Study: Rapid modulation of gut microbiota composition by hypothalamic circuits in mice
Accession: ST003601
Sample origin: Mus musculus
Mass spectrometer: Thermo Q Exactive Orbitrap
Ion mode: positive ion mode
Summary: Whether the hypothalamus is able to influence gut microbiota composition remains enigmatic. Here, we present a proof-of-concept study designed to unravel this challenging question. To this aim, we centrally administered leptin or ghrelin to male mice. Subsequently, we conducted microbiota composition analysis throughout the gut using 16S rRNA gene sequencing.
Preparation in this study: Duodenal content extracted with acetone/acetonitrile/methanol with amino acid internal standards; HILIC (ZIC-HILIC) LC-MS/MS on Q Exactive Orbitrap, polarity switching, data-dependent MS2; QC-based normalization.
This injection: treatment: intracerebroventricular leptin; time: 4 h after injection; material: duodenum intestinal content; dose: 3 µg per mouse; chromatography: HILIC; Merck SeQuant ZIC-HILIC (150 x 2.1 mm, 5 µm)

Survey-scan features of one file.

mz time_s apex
499.2506 432 3.2e5
129.0657 432 3.1e5
233.1518 432 2.9e5
270.1332 432 2.9e5
514.3608 432 2.4e5
132.1382 432 2.1e5
85.0277 432 1.8e5
202.0897 432 1.7e5
61.0284 432 1.6e5
489.3067 432 1.5e5
121.0647 432 1.3e5
344.2276 432 1.1e5
300.2012 432 1.0e5
554.3904 432 9.5e4
112.1120 432 8.2e4
199.1804 432 8.2e4
83.0475 432 7.3e4
166.1054 432 5.2e4
180.0877 432 4.5e4
629.2706 436 9.9e5
70.0652 436 8.3e5
836.5433 436 7.4e5
168.1381 436 4.1e5
224.0950 436 3.2e5
186.1488 436 2.5e5
364.2226 436 1.8e5
86.0961 436 1.6e5
81.0471 436 1.3e5
388.2533 436 1.2e5
440.2497 436 1.2e5
194.0923 436 1.1e5
243.1700 436 8.0e4
167.0563 436 7.1e4
502.4974 436 5.9e4
109.0716 436 5.1e4
110.0545 436 4.2e4
497.1332 439 1.8e6
441.3066 439 9.3e5
514.1600 439 8.9e5
350.1011 439 5.3e5
428.2136 439 3.9e5
158.0963 439 3.6e5
152.0497 439 3.6e5
356.2062 439 3.5e5
124.0523 439 3.1e5
195.1227 439 2.9e5
166.0653 439 2.6e5
247.1648 439 2.3e5
132.0655 439 2.2e5
62.0369 439 2.1e5
138.0912 439 2.0e5
515.2823 439 1.9e5
152.1069 439 1.8e5
115.0501 439 1.7e5
88.1120 439 1.7e5
180.1018 439 1.2e5
182.1537 439 1.2e5
146.0812 439 1.1e5
114.0549 439 8.8e4
153.1021 439 7.9e4
174.1124 439 6.8e4
239.1486 439 6.5e4
170.1175 439 6.4e4
124.1121 439 5.8e4
105.0739 439 5.5e4
182.0811 439 5.2e4
185.0920 439 4.1e4
130.0498 442 5.1e5
400.2185 442 4.2e5
113.0345 442 3.9e5
96.0443 442 2.4e5
402.2847 442 2.1e5
329.1812 442 1.6e5
288.1915 442 1.6e5
473.2787 442 1.3e5
171.0763 442 9.4e4
282.2788 442 9.2e4
169.1334 442 7.8e4
176.1134 442 5.9e4
158.0812 442 5.3e4
355.2835 442 4.6e4
355.3396 442 4.1e4
788.5429 445 1.6e6
118.1226 445 1.6e6
475.2913 445 7.6e5
112.0505 445 4.5e5
83.0406 445 3.4e5
220.1078 445 3.3e5
174.1488 445 2.6e5
61.0287 445 1.5e5
212.1491 445 1.0e5
220.1001 445 8.6e4
471.2556 445 5.8e4
525.3027 445 5.8e4
166.1226 445 4.1e4
114.0913 449 1.9e6
222.0970 449 1.5e6
378.2382 449 1.4e6
204.0865 449 1.0e6
505.1924 449 7.0e5
235.1109 449 3.7e5
410.2084 449 2.4e5
144.0655 449 2.3e5
528.3755 449 2.3e5
126.0549 449 1.1e5
122.0600 449 7.8e4
788.6057 449 6.2e4
151.0865 452 1.2e6
106.0685 452 1.0e6
122.0964 452 5.4e5
263.1383 452 1.9e5
459.2629 452 1.8e5
544.2179 452 1.5e5
152.0704 452 1.3e5
315.1655 452 1.3e5
143.0815 452 1.2e5
427.2910 455 1.9e6
549.3201 455 7.5e5
494.3602 455 7.4e5
215.1388 455 5.0e5
535.3045 455 4.9e5
439.2905 455 2.7e5
171.1491 455 2.4e5
148.0968 455 2.3e5
330.2275 455 1.6e5
158.1539 455 1.5e5
136.0756 455 1.2e5
529.2608 455 1.1e5
558.3854 455 9.5e4
362.2096 458 1.8e6
90.0549 458 1.7e6
86.0963 458 1.6e6
374.2533 458 1.1e6
116.0706 458 1.1e6
88.0392 458 4.1e5
342.1907 458 3.8e5
465.3165 458 3.4e5
221.0954 458 3.2e5
86.0599 458 3.0e5
230.1384 458 2.3e5
330.1910 458 1.9e5
186.1237 458 1.2e5
128.0705 458 1.1e5
188.0917 458 9.2e4
159.1240 458 5.9e4
415.2909 462 1.6e6
189.1233 462 1.2e6
304.2114 462 8.3e5
73.0761 462 4.8e5
142.0263 462 4.0e5
124.0757 462 2.0e5
214.1437 462 1.7e5
103.9551 462 1.2e5
81.0422 462 1.1e5
200.1280 462 8.4e4
156.1019 462 7.3e4
83.0577 465 9.9e5
72.0808 465 6.6e5
79.0291 465 5.8e5
514.3596 465 4.5e5
83.0803 465 4.3e5
304.1022 465 3.9e5
219.1364 465 3.5e5
445.2477 465 3.3e5
159.0652 465 3.1e5
388.2327 465 2.0e5
85.0276 465 1.9e5
125.0709 465 1.5e5
232.1674 465 1.4e5
226.1183 465 1.3e5
256.1751 465 8.3e4
123.0853 465 8.1e4
139.1230 465 7.5e4
345.1763 465 6.6e4
81.0480 465 6.4e4
89.0790 465 6.0e4
80.0368 465 5.0e4
60.0446 468 8.1e5
413.2754 468 6.9e5
348.1945 468 6.7e5
60.0810 468 4.4e5
447.2623 468 4.0e5
182.1287 468 3.7e5
76.0393 468 3.2e5
264.1444 468 2.8e5
360.1947 468 2.3e5
353.3239 468 2.2e5
141.1022 468 2.0e5
131.0896 468 1.8e5
288.1802 468 1.3e5
155.0814 468 1.0e5
377.3238 468 9.2e4
306.2788 468 8.3e4
247.1108 468 7.3e4
125.1073 468 6.9e4
107.0603 468 5.6e4
394.1794 471 7.9e5
233.1493 471 6.5e5
230.1517 471 5.3e5
130.1087 471 3.9e5
222.0971 471 3.5e5
204.0864 471 3.4e5
274.1756 471 2.5e5
485.2679 471 2.4e5
500.3441 471 1.5e5
544.3697 471 1.5e5
194.1174 471 1.5e5
108.0574 471 1.3e5
526.3591 471 1.1e5
112.0757 471 9.5e4
157.0972 471 9.5e4
111.0917 471 9.2e4
131.1178 471 8.1e4
96.0574 471 7.7e4
169.0971 471 7.4e4
130.5333 471 7.0e4
162.0760 471 6.7e4
93.0447 471 6.4e4
81.0643 471 5.9e4
134.0711 471 5.1e4
161.1303 474 1.9e6
114.0913 474 1.8e6
196.0967 474 1.7e6
88.0756 474 1.2e6
146.1175 474 9.5e5
110.0200 474 8.6e5
206.0445 474 8.3e5
314.2068 474 6.2e5
101.0596 474 5.8e5
449.2755 474 3.6e5
66.0340 474 2.3e5
152.0568 474 2.2e5
187.1077 474 2.1e5
201.1233 474 1.4e5
111.0553 474 1.2e5
106.0525 474 1.2e5
67.0292 474 1.1e5
110.5218 474 9.4e4
142.0862 474 9.2e4
150.0775 474 8.8e4
117.0658 474 7.7e4
134.0811 474 7.6e4
89.0708 474 7.5e4
134.0269 474 7.5e4
153.0657 474 7.4e4
316.1749 478 1.8e6
401.2754 478 1.8e6
160.1224 478 8.9e5
182.9850 478 8.3e5
160.1859 478 7.8e5
122.0270 478 6.5e5
350.2069 478 5.7e5
141.1134 478 5.1e5
425.2753 478 5.0e5
546.3283 478 4.4e5
64.0160 478 4.4e5
120.0807 478 4.4e5
128.0818 478 4.1e5
62.0603 478 3.9e5
433.2469 478 3.9e5
445.3016 478 3.7e5
105.0423 478 3.7e5
542.3544 478 3.5e5
104.1069 478 3.2e5
204.1228 478 2.9e5
115.0865 478 2.2e5
343.2953 478 1.9e5
79.9898 478 1.8e5
487.3125 478 1.5e5
102.1277 478 1.4e5
113.0709 478 1.4e5
82.0417 478 1.4e5
120.1018 478 1.3e5
124.0869 478 1.3e5
82.0526 478 1.2e5
171.1129 478 1.1e5
184.9854 478 1.0e5
155.1179 478 9.7e4
432.2796 478 9.6e4
151.0964 478 9.4e4
126.0661 478 9.0e4
97.0760 478 8.9e4
131.5334 478 8.6e4
145.1083 478 8.6e4
179.0637 478 8.3e4
69.0448 478 8.2e4
152.0819 478 7.5e4
160.0774 481 3.7e5
512.3442 481 2.8e5
174.1271 481 2.0e5
352.1652 481 2.0e5
571.3801 481 1.8e5
139.0865 481 1.2e5
304.1752 484 1.9e6
104.0705 484 1.0e6
408.2488 484 2.9e5
83.0684 484 1.3e5
796.5830 488 8.9e5
346.2331 488 8.8e5
794.6046 488 7.6e5
413.2752 488 6.4e5
792.5880 488 3.9e5
445.2476 488 2.4e5
224.0115 488 1.0e5
820.6194 488 9.6e4
83.0688 488 9.0e4
195.0877 488 6.4e4
387.2596 491 1.5e6
768.5526 491 3.3e5
419.2315 491 9.5e4
768.5883 494 1.7e6
217.1545 494 1.6e6
263.1386 494 1.5e6
399.2595 494 9.0e5
176.1122 494 4.8e5
796.6199 494 3.5e5
742.5748 494 2.9e5
258.1080 494 2.4e5
140.0813 494 1.8e5
87.5087 494 1.5e5
143.1178 494 1.1e5
184.0649 494 1.0e5
129.1045 498 1.9e6
629.3862 498 1.2e6
167.0835 498 1.2e6
516.3388 498 3.2e5
443.2858 498 2.1e5
106.0525 498 6.5e4
144.0807 501 1.7e6
772.5839 501 1.4e6
175.1099 501 1.2e6
800.6150 501 6.7e5
87.3973 501 5.1e5
184.0723 501 1.4e5
295.1648 504 1.1e6
334.1790 504 4.4e5
307.2220 507 1.2e6
336.1911 507 1.0e6
139.1185 507 6.8e5
76.0757 507 6.0e5
263.1384 510 1.4e6
442.2652 510 8.2e5
209.0919 510 7.8e5
530.2972 510 3.1e5
488.3077 510 1.6e5
61.0399 514 1.7e6
288.1913 514 1.3e6
359.2281 514 1.3e6
429.2697 514 9.0e5
360.2121 514 5.7e5
75.0310 514 5.0e5
417.2336 514 3.3e5
354.3363 517 1.9e5
130.0974 520 1.6e6
159.1126 520 1.6e6
555.3090 520 1.6e6
144.9820 520 1.1e6
811.6670 520 9.9e5
385.2441 520 9.4e5
134.0811 520 8.7e5
182.9849 520 7.3e5
374.2276 520 6.1e5
146.9802 520 5.8e5
67.0418 520 5.3e5
240.1015 520 4.7e5
326.2071 520 3.8e5
417.2700 520 3.8e5
360.1911 520 3.7e5
470.2963 523 1.2e6
295.1647 523 1.0e6
74.0964 523 9.1e5
302.1493 523 8.4e5
235.1106 523 7.2e5
320.1631 523 5.9e5
759.6360 523 5.6e5
831.6934 523 4.5e5
445.2647 523 4.3e5
707.5937 523 3.6e5
246.1332 523 3.5e5
463.2544 523 3.4e5
444.2813 523 3.3e5
787.6652 523 3.0e5
364.1888 523 2.3e5
431.2677 523 1.6e5
458.2967 523 1.3e5
529.3338 523 1.2e5
318.2017 526 1.9e6
403.2543 526 1.6e6
731.6052 526 1.4e6
345.2126 526 1.2e6
132.0628 526 1.1e6
300.1913 526 1.0e6
132.1100 526 1.0e6
173.1283 526 9.0e5
717.5892 526 7.6e5
72.0808 526 6.0e5
161.0918 526 5.8e5
138.1219 526 5.0e5
132.0850 526 4.6e5
83.0807 526 3.8e5
